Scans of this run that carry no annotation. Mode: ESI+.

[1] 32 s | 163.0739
strong (>30%): 163.075 105.033
medium (5-30%): 152.042 150.058 143.022 140.041 139.014 131.022 120.077 106.039 100.121 98.980

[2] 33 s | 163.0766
strong (>30%): 163.076 105.034
medium (5-30%): 155.980 140.028 130.047 95.048

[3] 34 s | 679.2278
strong (>30%): 365.136 337.105
medium (5-30%): 366.140 338.108
weak (<5%): 587.539 576.557 504.486 487.032 445.939 423.285 368.139 365.067 345.011 337.041 333.350 278.977 178.083

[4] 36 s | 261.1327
strong (>30%): 258.095 254.074 251.072 244.121 242.151 237.069 223.049 215.058 215.024 201.043 197.080 196.128 186.108 173.043 157.080 123.042 90.051

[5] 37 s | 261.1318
strong (>30%): 251.072 247.002 238.074 233.062 215.094 209.074 201.986 200.991 191.033 183.053 179.999 171.036 166.094 137.040 120.066 112.992 101.041

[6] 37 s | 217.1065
strong (>30%): 217.106
medium (5-30%): 215.020 198.016 197.013 182.987 179.001 151.032 116.105 105.031
weak (<5%): 212.016 204.055 200.000 198.047 195.051 193.047 192.896 191.005 183.063 183.015 171.064 168.024 160.991 154.919 153.022 152.929 97.967

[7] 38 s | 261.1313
strong (>30%): 237.062 233.051 223.038 219.933 217.991 217.073 214.102 207.144 167.104 165.124 151.021 131.000 118.919 111.083 105.034

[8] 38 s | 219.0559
strong (>30%): 105.032
medium (5-30%): 215.024 213.983 209.064 204.047 201.041 200.980 195.058 191.061 179.000 173.104 167.030 163.032 160.993 157.996 152.928 148.064 116.996 114.058 112.989 106.036

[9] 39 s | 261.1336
strong (>30%): 240.893 238.065 230.128 220.061 217.009 210.019 209.027 194.083 186.045 158.040 148.123 138.060 135.010 114.094 99.080 89.059

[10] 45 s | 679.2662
strong (>30%): 365.137 337.106
medium (5-30%): 367.160 366.139 338.106
weak (<5%): 677.238 627.940 588.985 554.016 551.713 494.712 467.087 461.497 406.066 395.004 393.887 368.146 365.035 349.064 339.111 337.015 306.145 270.948 162.001

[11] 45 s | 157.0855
strong (>30%): 157.084
medium (5-30%): 154.045 142.987 141.090 140.954 136.985 136.928 134.987 126.902 125.004 111.043 97.066 83.048 82.070 81.069

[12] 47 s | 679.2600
strong (>30%): 365.136 337.105
medium (5-30%): 366.140 338.106
weak (<5%): 580.023 574.840 570.008 529.346 495.931 424.362 367.133 278.198 139.036

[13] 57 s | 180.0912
strong (>30%): 171.085
medium (5-30%): 169.050 166.059 162.063 157.974 147.048 143.080 137.059 133.031 127.999 126.097 125.092 95.973

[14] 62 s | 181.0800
strong (>30%): 177.984 171.082 164.079 159.972 153.072 145.019 141.959 140.950 139.963 135.977 126.999 120.979 105.030 95.972 83.085
medium (5-30%): 129.979 113.962 97.969

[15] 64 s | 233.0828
strong (>30%): 233.079
medium (5-30%): 215.031 209.067 179.004
weak (<5%): 216.057 215.003 199.098 198.023 192.954 190.060 186.008 181.035 180.002 176.936 170.063 164.025 162.932 159.054 141.990 130.998

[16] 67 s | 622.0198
strong (>30%): 622.025
medium (5-30%): 618.891 601.058 597.270 593.633 573.169 557.952 540.032 539.997 498.020 489.485 483.039 478.817 457.442 448.891 432.469 432.040 431.834 431.323 418.085 416.062 385.399 385.088 375.986 361.068 360.071 353.965 352.886 351.969 338.110 337.108 327.130 307.087 282.952 233.087 125.995

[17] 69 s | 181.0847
strong (>30%): 181.084
medium (5-30%): 179.050 172.050 171.093 171.063 168.036 164.113 159.973 155.112 149.045 145.025 139.982 139.969 137.059 115.984 97.968
weak (<5%): 177.977 170.974 164.032 157.973 157.027 141.959 141.939 135.079 131.967 113.963 95.974 84.960

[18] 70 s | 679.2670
strong (>30%): 365.137 337.105
medium (5-30%): 366.140 338.107
weak (<5%): 502.583 414.951 367.145 339.102 233.083

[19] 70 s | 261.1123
strong (>30%): 256.881 249.042 248.874 245.069 243.037 225.116 215.022 198.115 184.028 173.987 143.103 139.019 136.919 105.070 105.033 86.096 84.042

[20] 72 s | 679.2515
strong (>30%): 365.135 337.104
medium (5-30%): 366.140 338.106
weak (<5%): 562.001 411.016 392.915 373.081 367.148 349.047 237.043

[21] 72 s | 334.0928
strong (>30%): 149.060
medium (5-30%): 334.097 215.023 150.063 105.032
weak (<5%): 315.125 236.894 215.059 211.091 201.039 149.032 133.087

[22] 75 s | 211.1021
strong (>30%): 149.059 105.034
medium (5-30%): 203.061 193.096 158.018 106.038
weak (<5%): 204.938 192.994 190.060 188.923 159.070 153.133 152.010 151.143 148.905 144.003 139.074 126.963 83.087 81.064

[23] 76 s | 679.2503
strong (>30%): 365.136 337.105
medium (5-30%): 366.140 338.111

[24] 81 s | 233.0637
strong (>30%): 163.032 140.035 106.032 105.031
medium (5-30%): 216.974 215.023 212.126 211.804

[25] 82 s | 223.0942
strong (>30%): 223.096
medium (5-30%): 207.138 207.064 206.076 204.907 204.087 198.141 195.967 180.097 179.083 159.965 159.031 157.948 156.989 154.943 149.096 139.075 124.937 107.085 105.033
weak (<5%): 172.134

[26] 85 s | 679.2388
strong (>30%): 365.135 337.104
medium (5-30%): 367.148 366.136 338.106
weak (<5%): 599.948 542.831 489.094 470.302 434.855 337.028 243.102 215.031 109.068

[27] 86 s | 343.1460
strong (>30%): 163.075
medium (5-30%): 164.078 105.033
weak (<5%): 313.201 299.049 297.087 285.070 284.101 283.028 271.049 267.010 246.920 242.976 230.944 164.053 143.109 136.045 123.041 106.032 97.063

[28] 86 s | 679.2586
strong (>30%): 365.136 337.106
medium (5-30%): 366.140 338.112
weak (<5%): 425.125 378.432 367.144 367.079 339.111

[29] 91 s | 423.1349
strong (>30%): 291.087 139.040
medium (5-30%): 333.180 311.019 293.091 292.091 291.034 268.104 267.060 225.123 223.093 221.815 207.070 187.924 165.058 161.058 147.045 123.044
weak (<5%): 387.469 375.201 369.203 362.036 359.245 355.199 340.223 334.354 315.056 282.093 273.076 247.021 182.994 180.990 180.976 169.048 162.978 106.035

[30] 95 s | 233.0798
strong (>30%): 233.079
medium (5-30%): 209.064 105.033
weak (<5%): 224.079 216.027 215.026 215.001 214.964 204.964 188.927 178.998 176.086 166.922 165.027 164.962 147.074

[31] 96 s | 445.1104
strong (>30%): 445.113 233.079
medium (5-30%): 443.026 407.148 399.060 348.993 337.108 317.027 295.947 285.105 284.867 282.878 279.029 275.034 261.104 257.988 257.073 240.028 237.118 234.073 197.013 86.095

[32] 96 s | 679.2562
strong (>30%): 365.136 337.106
medium (5-30%): 366.141 338.113
weak (<5%): 600.518 409.084 369.192 337.023 265.080

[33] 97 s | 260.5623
strong (>30%): 243.012 242.158 236.950 223.131 218.047 217.036 197.004 189.039 186.966 140.044 86.061 74.921

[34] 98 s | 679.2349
strong (>30%): 365.136 337.105
medium (5-30%): 366.138
weak (<5%): 596.961 532.198 367.141 365.065 339.106 338.109 337.057 314.805

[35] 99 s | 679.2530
strong (>30%): 365.135 337.106
medium (5-30%): 366.141 338.109
weak (<5%): 656.747 568.033 548.082 519.227 483.518 480.046 468.987 467.178 421.095 390.035 388.997 370.823 367.145 367.107 365.247 344.881 338.078 315.121 314.129 309.976 285.062 261.107 257.012 187.053 164.999 164.078 117.069

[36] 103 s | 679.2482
strong (>30%): 365.136 337.105
medium (5-30%): 366.137 338.106
weak (<5%): 367.143 365.321 337.063 249.953

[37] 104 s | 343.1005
strong (>30%): 163.075
medium (5-30%): 164.080 105.032
weak (<5%): 341.125 283.029 278.052 257.075 255.056 245.746 224.092 215.025 212.007 199.060 197.933 197.020 181.042 170.915 164.061 125.010 123.052 106.041

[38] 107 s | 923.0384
strong (>30%): 789.990 677.973 565.961
medium (5-30%): 791.004 789.920 678.977 657.980 566.940 563.963 545.951 453.949 436.936 433.945 342.918 341.939 339.941 321.928 319.936 317.933 268.929 259.938 247.936 245.936 229.923
weak (<5%): 655.969 637.022 443.481 352.918 153.094

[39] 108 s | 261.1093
strong (>30%): 261.108
medium (5-30%): 254.956 251.089 247.081 234.969 223.054 222.086 219.048 218.051 202.053 197.010 175.116 171.049 169.103 169.049 161.064 149.056 109.106 93.976 84.078

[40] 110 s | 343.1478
strong (>30%): 163.075 105.032
medium (5-30%): 164.077
weak (<5%): 329.149 299.080 299.031 284.187 283.036 262.086 260.960 247.167 230.859 222.027 217.125 203.880 201.079 179.000 158.929 153.051 127.040 78.040

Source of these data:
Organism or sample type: Homo sapiens
Acquired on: maXis
Material: feces
Title: Danone fermentation study
